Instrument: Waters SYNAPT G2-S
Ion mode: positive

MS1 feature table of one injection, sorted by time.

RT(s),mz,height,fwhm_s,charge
409,607.919,1.9e2,7,-
409,413.246,1.5e2,8,-
409,138.983,1.4e2,4,-
409,243.869,1.2e2,11,-
409,117.953,1.5e2,9,-
410,115.958,3.6e2,31,-
410,245.122,2.8e2,13,-
411,506.591,3.7e2,9,-
411,262.842,2.8e2,14,-
411,71.926,2.7e2,24,-
411,261.117,1.6e2,8,-
412,247.879,2.4e2,9,-
412,161.003,2.6e2,9,-
412,140.953,1.6e2,7,-
413,199.083,4.5e2,7,-
413,183.102,2.6e2,14,-
415,230.878,3.3e2,11,-
416,157.076,3.7e2,10,-
416,674.827,3.3e2,7,-
417,182.952,3.7e2,16,-
417,156.034,2.6e2,6,-
418,476.279,3.4e2,18,-
418,99.965,1.7e2,5,-
418,301.059,3.1e2,7,-
419,520.307,4.4e2,3,-
419,102.008,4.4e2,16,-
419,126.964,2.3e2,5,-
420,141.976,3.8e2,7,-
420,371.016,3.3e2,8,-
420,125.980,2.6e2,3,-
422,194.107,4.3e2,10,-
422,184.875,3.6e2,25,-
423,182.180,3.7e2,12,-
424,136.055,5.1e2,7,-
425,173.069,3.4e2,5,-
686,217.106,3.8e2,21,-
690,583.326,5.2e2,52,-
690,270.102,4.9e2,36,-
691,643.315,4.0e2,44,-
693,105.070,4.1e2,38,-
